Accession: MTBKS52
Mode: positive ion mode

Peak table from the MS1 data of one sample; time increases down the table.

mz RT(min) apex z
624.641 16.19 4.6e1 -
593.578 16.19 3.6e1 -
633.606 16.19 2.9e1 -
243.887 16.19 2.9e1 -
393.300 16.19 1.1e1 -
508.497 16.20 2.5e1 -
653.666 16.20 2.4e1 -
612.629 16.20 2.0e1 -
517.449 16.20 1.9e1 -
533.490 16.20 1.7e1 -
284.912 16.20 1.4e1 -
630.598 16.21 4.1e1 -
688.668 16.21 3.4e1 -
453.790 16.21 9.1e0 -
660.641 16.22 4.5e1 -
510.492 16.22 3.6e1 -
575.541 16.22 2.9e1 -
573.520 16.22 2.5e1 -
694.668 16.22 2.4e1 -
141.987 16.22 2.3e1 -
525.521 16.22 2.2e1 -
652.678 16.23 4.0e1 -
406.337 16.23 2.7e1 -
642.595 16.23 2.7e1 -
498.493 16.23 2.3e1 -
413.269 16.23 1.9e1 -
112.519 16.23 1.8e1 -
513.520 16.23 1.6e1 -
157.087 16.23 1.4e1 -
740.673 16.23 1.4e1 -
310.321 16.23 1.2e1 -
563.530 16.24 2.8e1 -
621.610 16.24 3.5e1 -
613.555 16.24 2.0e1 -
170.100 16.24 1.6e1 -
105.955 16.24 1.1e1 -
548.523 16.25 4.1e1 -
243.892 16.25 3.0e1 -
639.637 16.25 2.9e1 -
633.147 16.25 2.5e1 -
634.158 16.25 1.7e1 -
250.178 16.25 1.5e1 -
588.556 16.26 3.6e1 -
587.543 16.26 2.6e1 -
585.516 16.26 2.3e1 -
625.642 16.26 1.9e1 -
143.961 16.27 3.8e1 -
635.642 16.27 3.4e1 -
549.511 16.27 3.0e1 -
663.655 16.27 3.0e1 -
186.984 16.27 1.9e1 -
149.026 16.27 1.2e1 -
536.520 16.28 4.4e1 -
605.594 16.28 4.1e1 -
574.528 16.28 3.5e1 -
569.574 16.28 2.9e1 -
629.570 16.28 2.7e1 -
615.563 16.28 2.6e1 -
528.551 16.28 2.2e1 -
545.475 16.28 2.0e1 -
708.711 16.28 1.8e1 -
573.525 16.28 1.4e1 -
927.227 16.28 1.2e1 -
470.470 16.28 8.1e0 -
595.594 16.29 4.1e1 -
676.673 16.29 3.5e1 -
631.605 16.29 2.4e1 -
521.482 16.29 2.0e1 -
102.090 16.29 2.0e1 -
493.451 16.29 1.6e1 -
563.525 16.30 4.5e1 -
644.618 16.30 3.9e1 -
574.541 16.30 3.7e1 -
146.986 16.30 3.6e1 -
510.500 16.30 3.0e1 -
581.593 16.30 2.6e1 -
103.957 16.30 2.5e1 -
520.493 16.30 2.4e1 -
653.685 16.30 2.3e1 -
706.717 16.30 2.2e1 -
728.690 16.30 2.0e1 -
726.693 16.30 1.4e1 -
579.560 16.30 4.6e1 -
562.539 16.30 4.4e1 -
553.557 16.30 3.2e1 -
182.195 16.30 2.5e1 -
105.959 16.30 1.2e1 -
112.517 16.30 1.1e1 -
662.654 16.31 4.1e1 -
690.682 16.31 3.0e1 -
101.511 16.31 9.1e0 -
766.699 16.31 8.5e0 -
618.589 16.32 4.8e1 -
589.549 16.32 3.3e1 -
512.516 16.32 2.9e1 -
534.516 16.32 2.8e1 -
686.653 16.32 2.7e1 -
649.651 16.32 2.5e1 -
575.538 16.32 2.4e1 -
659.619 16.32 2.2e1 -
619.447 16.32 1.1e1 -
472.495 16.32 8.1e0 -
149.940 16.32 8.1e0 -
524.511 16.33 3.9e1 -
522.505 16.33 3.3e1 -
539.532 16.33 2.4e1 -
532.488 16.33 2.2e1 -
250.184 16.33 1.7e1 -
654.584 16.33 1.6e1 -
716.200 16.33 9.1e0 -
547.509 16.34 2.5e1 -
506.473 16.34 2.4e1 -
494.486 16.34 2.2e1 -
223.989 16.34 1.6e1 -
452.406 16.34 1.3e1 -
655.612 16.34 1.2e1 -
146.981 16.35 3.8e1 -
638.666 16.35 3.0e1 -
136.025 16.35 2.9e1 -
628.569 16.35 2.4e1 -
700.675 16.35 2.1e1 -
101.507 16.35 7.1e0 -
526.541 16.35 3.4e1 -
657.612 16.35 2.8e1 -
681.644 16.35 1.8e1 -
147.936 16.35 1.6e1 -
464.414 16.35 7.1e0 -
651.665 16.36 2.8e1 -
537.503 16.36 2.3e1 -
496.476 16.36 2.2e1 -
673.623 16.36 2.0e1 -
710.652 16.36 1.0e1 -
603.570 16.37 4.0e1 -
588.550 16.37 3.7e1 -
652.674 16.37 3.3e1 -
704.706 16.37 3.1e1 -
243.886 16.37 2.7e1 -
525.511 16.37 2.5e1 -
641.591 16.37 2.0e1 -
715.191 16.37 1.5e1 -
505.443 16.37 1.3e1 -
767.692 16.37 9.1e0 -
745.764 16.37 6.1e0 -
621.602 16.38 3.7e1 -
140.998 16.38 2.5e1 -
704.692 16.38 2.4e1 -
702.682 16.38 2.3e1 -
572.519 16.38 2.1e1 -
627.565 16.38 2.0e1 -
740.688 16.38 1.5e1 -
731.696 16.38 1.3e1 -
157.091 16.38 1.2e1 -
113.020 16.38 1.1e1 -
533.482 16.39 2.6e1 -
612.634 16.39 2.3e1 -
629.583 16.39 2.3e1 -
526.426 16.39 1.3e1 -
543.584 16.39 1.2e1 -
591.563 16.40 3.3e1 -
688.672 16.40 3.2e1 -
273.175 16.40 2.7e1 -
111.520 16.40 1.8e1 -
569.598 16.40 1.7e1 -
481.442 16.40 1.1e1 -
550.536 16.41 4.7e1 -
548.517 16.41 3.8e1 -
664.657 16.41 3.6e1 -
524.518 16.41 3.3e1 -
540.562 16.41 2.9e1 -
643.587 16.41 2.0e1 -
484.482 16.41 1.2e1 -
711.598 16.41 1.1e1 -
603.562 16.41 3.1e1 -
559.503 16.41 2.0e1 -
182.961 16.41 1.8e1 -
391.292 16.41 1.8e1 -
597.496 16.41 1.8e1 -
470.461 16.41 1.2e1 -
339.354 16.41 1.1e1 -
103.961 16.42 2.2e1 -
507.463 16.42 1.5e1 -
576.553 16.43 4.6e1 -
607.596 16.43 3.9e1 -
616.584 16.43 3.5e1 -
182.192 16.43 2.9e1 -
682.638 16.43 1.7e1 -
517.457 16.43 1.6e1 -
145.959 16.43 1.6e1 -
541.560 16.43 1.4e1 -
648.652 16.44 4.7e1 -
609.628 16.44 3.0e1 -
631.592 16.44 2.3e1 -
598.631 16.44 1.9e1 -
684.631 16.44 1.8e1 -
355.298 16.44 1.3e1 -
100.015 16.44 1.0e1 -
636.630 16.45 4.4e1 -
624.209 16.45 3.4e1 -
600.557 16.45 3.4e1 -
633.610 16.45 3.2e1 -
667.714 16.45 1.6e1 -
141.981 16.45 1.6e1 -
590.573 16.46 4.6e1 -
624.639 16.46 3.9e1 -
630.602 16.46 3.9e1 -
581.572 16.46 3.8e1 -
649.628 16.46 3.4e1 -
660.652 16.46 3.3e1 -
523.489 16.46 2.3e1 -
547.499 16.46 2.0e1 -
696.648 16.46 2.0e1 -
570.462 16.46 1.8e1 -
756.738 16.46 1.4e1 -
102.073 16.46 9.1e0 -
614.196 16.46 9.1e0 -
551.541 16.46 3.0e1 -
184.991 16.46 2.8e1 -
619.595 16.46 2.6e1 -
102.090 16.46 2.0e1 -
634.624 16.47 4.3e1 -
621.619 16.47 3.2e1 -
627.201 16.47 1.1e1 -
173.082 16.47 7.9e0 -
562.530 16.48 3.9e1 -
688.684 16.48 3.0e1 -
539.548 16.48 2.8e1 -
689.660 16.48 2.6e1 -
572.522 16.48 2.0e1 -
570.600 16.48 1.8e1 -
641.589 16.48 1.7e1 -
105.956 16.48 1.4e1 -
440.416 16.48 6.1e0 -
602.561 16.49 3.5e1 -
548.507 16.49 2.9e1 -
601.551 16.49 2.6e1 -
541.556 16.49 1.4e1 -
146.984 16.50 4.5e1 -
588.540 16.50 4.0e1 -
646.615 16.50 3.7e1 -
678.683 16.50 3.5e1 -
585.501 16.50 2.0e1 -
504.469 16.50 1.5e1 -
705.692 16.50 1.5e1 -
1055.885 16.50 8.1e0 -
647.625 16.51 2.9e1 -
642.610 16.51 2.3e1 -
359.250 16.51 1.2e1 -
574.529 16.51 3.3e1 -
542.560 16.51 2.1e1 -
147.936 16.51 1.1e1 -
605.568 16.52 2.9e1 -
549.510 16.52 2.6e1 -
684.650 16.52 2.3e1 -
171.150 16.52 2.1e1 -
625.188 16.52 1.5e1 -
590.568 16.53 4.8e1 -
103.958 16.53 2.6e1 -
531.474 16.53 1.8e1 -
339.347 16.53 1.3e1 -
540.453 16.53 1.0e1 -
124.085 16.53 1.0e1 -
575.411 16.53 9.1e0 -
662.640 16.54 3.5e1 -
512.512 16.54 3.1e1 -
656.606 16.54 3.0e1 -
217.110 16.54 2.3e1 -
143.962 16.54 2.1e1 -
546.500 16.54 1.9e1 -
141.000 16.54 1.4e1 -
609.618 16.55 3.1e1 -
612.526 16.55 2.6e1 -
575.534 16.55 2.0e1 -
506.465 16.55 1.3e1 -
584.609 16.55 1.3e1 -
113.018 16.55 8.6e0 -
710.593 16.55 7.1e0 -
618.602 16.56 4.1e1 -
273.175 16.56 3.6e1 -
526.528 16.56 3.3e1 -
536.526 16.56 3.2e1 -
649.646 16.56 3.0e1 -
535.497 16.56 2.4e1 -
514.537 16.56 2.2e1 -
629.575 16.56 2.1e1 -
528.547 16.56 1.7e1 -
620.600 16.57 4.8e1 -
602.567 16.57 3.4e1 -
595.594 16.57 2.6e1 -
643.587 16.57 2.4e1 -
498.509 16.57 2.1e1 -
645.603 16.57 2.1e1 -
505.446 16.57 1.6e1 -
625.667 16.57 1.2e1 -
124.090 16.57 1.0e1 -
757.702 16.57 9.1e0 -
579.562 16.57 3.7e1 -
619.580 16.57 3.5e1 -
702.689 16.57 2.4e1 -
243.886 16.57 1.4e1 -
315.180 16.57 9.1e0 -
736.699 16.57 7.9e0 -
650.649 16.58 4.6e1 -
596.607 16.58 4.4e1 -
644.607 16.58 4.1e1 -
603.558 16.58 3.3e1 -
588.553 16.58 3.3e1 -
250.183 16.58 2.0e1 -
602.558 16.59 3.1e1 -
182.195 16.59 3.0e1 -
482.454 16.59 2.7e1 -
635.641 16.59 2.7e1 -
688.671 16.59 2.4e1 -
484.479 16.59 1.9e1 -
556.598 16.59 1.9e1 -
517.452 16.59 1.7e1 -
442.453 16.59 6.1e0 -
632.619 16.60 4.1e1 -
646.622 16.60 3.1e1 -
677.672 16.60 2.4e1 -
685.641 16.60 1.1e1 -
301.153 16.60 8.9e0 -
568.574 16.61 4.0e1 -
581.588 16.61 3.6e1 -
678.663 16.61 3.3e1 -
548.516 16.61 3.2e1 -
614.569 16.61 2.9e1 -
662.658 16.61 2.8e1 -
597.624 16.61 1.8e1 -
652.582 16.61 1.7e1 -
734.728 16.61 1.2e1 -
130.161 16.61 6.1e0 -
665.648 16.62 1.6e1 -
129.991 16.62 1.3e1 -
611.521 16.62 9.2e0 -
664.662 16.62 3.4e1 -
670.635 16.62 2.9e1 -
549.520 16.62 2.6e1 -
692.694 16.62 2.5e1 -
673.653 16.62 1.5e1 -
111.521 16.62 1.0e1 -
516.452 16.62 9.8e0 -
508.489 16.63 2.3e1 -
601.544 16.63 2.1e1 -
494.467 16.63 1.6e1 -
184.983 16.63 1.5e1 -
515.422 16.63 9.1e0 -
1055.917 16.63 6.1e0 -
636.636 16.64 4.2e1 -
539.535 16.64 2.4e1 -
575.523 16.64 2.2e1 -
103.958 16.64 2.1e1 -
714.690 16.64 1.8e1 -
215.129 16.64 1.7e1 -
721.577 16.64 1.2e1 -
486.510 16.64 9.1e0 -
588.554 16.65 3.1e1 -
630.604 16.65 3.1e1 -
512.523 16.65 3.0e1 -
540.551 16.65 2.9e1 -
136.024 16.65 2.5e1 -
521.491 16.65 2.2e1 -
589.555 16.66 2.5e1 -
102.087 16.66 1.9e1 -
719.707 16.66 1.7e1 -
167.034 16.67 4.7e1 -
637.662 16.67 2.2e1 -
545.474 16.67 2.1e1 -
672.656 16.67 2.1e1 -
556.582 16.67 1.8e1 -
571.492 16.67 1.8e1 -
583.602 16.67 1.7e1 -
712.686 16.67 1.4e1 -
734.762 16.67 8.3e0 -
649.645 16.68 3.5e1 -
522.501 16.68 2.4e1 -
485.369 16.68 6.1e0 -
609.618 16.68 3.5e1 -
635.625 16.68 3.1e1 -
184.989 16.68 1.8e1 -
217.103 16.68 1.6e1 -
170.103 16.68 1.0e1 -
528.463 16.68 7.2e0 -
784.771 16.68 6.8e0 -
576.550 16.69 4.0e1 -
645.619 16.69 2.5e1 -
699.623 16.69 2.0e1 -
112.021 16.69 1.3e1 -
644.605 16.70 3.3e1 -
574.528 16.70 3.3e1 -
663.665 16.70 1.8e1 -
495.462 16.70 1.2e1 -
504.445 16.70 1.1e1 -
770.738 16.70 7.1e0 -
646.623 16.71 4.2e1 -
146.981 16.71 3.2e1 -
638.667 16.71 3.1e1 -
553.549 16.71 2.9e1 -
551.522 16.71 2.6e1 -
547.490 16.71 2.4e1 -
651.669 16.71 1.9e1 -
